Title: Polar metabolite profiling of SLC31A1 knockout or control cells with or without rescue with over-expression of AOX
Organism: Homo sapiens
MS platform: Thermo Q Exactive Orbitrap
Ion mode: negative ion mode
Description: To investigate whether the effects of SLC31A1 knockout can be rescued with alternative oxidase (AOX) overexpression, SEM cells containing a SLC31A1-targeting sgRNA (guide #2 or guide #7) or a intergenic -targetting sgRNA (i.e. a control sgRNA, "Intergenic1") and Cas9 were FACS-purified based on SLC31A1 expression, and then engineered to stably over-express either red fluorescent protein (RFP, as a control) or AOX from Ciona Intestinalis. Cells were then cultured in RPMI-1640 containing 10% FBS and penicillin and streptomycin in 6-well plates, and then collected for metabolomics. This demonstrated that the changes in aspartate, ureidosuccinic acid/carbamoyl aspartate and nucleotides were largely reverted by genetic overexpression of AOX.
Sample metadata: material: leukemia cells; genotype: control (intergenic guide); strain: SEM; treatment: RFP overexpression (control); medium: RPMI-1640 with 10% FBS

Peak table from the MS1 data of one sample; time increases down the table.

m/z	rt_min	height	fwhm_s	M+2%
356.375	18.18	1.2e5	8	-
885.699	18.18	1.0e5	7	-
878.712	18.18	1.0e5	6	-
640.783	18.20	2.4e5	9	-
408.856	18.21	9.8e5	13	-
355.873	18.21	9.3e5	13	-
620.786	18.21	3.4e5	8	-
726.751	18.21	3.1e5	10	-
150.963	18.21	2.5e5	10	-
409.357	18.21	1.5e5	6	-
774.734	18.21	1.2e5	7	-
905.696	18.21	1.2e5	9	-
112.988	18.21	9.1e4	6	-
122.932	18.21	7.1e4	13	-
693.767	18.23	3.3e5	9	-
673.771	18.23	2.8e5	10	-
567.802	18.23	2.2e5	9	-
668.765	18.23	1.7e5	13	-
564.800	18.23	7.0e4	12	-
116.960	18.23	8.8e5	6	-
779.735	18.23	2.7e5	13	-
746.747	18.23	2.2e5	10	-
461.837	18.23	1.7e5	10	-
842.708	18.23	6.9e4	6	-
628.774	18.25	7.8e5	12	-
630.775	18.25	8.8e4	12	-
376.372	18.25	8.4e4	12	-
840.707	18.26	5.6e5	10	-
734.738	18.26	5.1e5	12	-
946.672	18.26	2.6e5	12	-
587.799	18.26	1.4e5	12	-
376.870	18.26	1.1e5	10	-
500.825	18.26	9.4e4	11	-
356.874	18.26	7.7e4	12	-
150.002	18.26	7.2e4	9	-
538.838	18.26	6.8e4	9	-
418.840	18.28	1.8e5	15	-
595.786	18.28	1.1e5	6	-
312.894	18.28	7.3e4	20	-
522.806	18.28	1.0e6	13	9
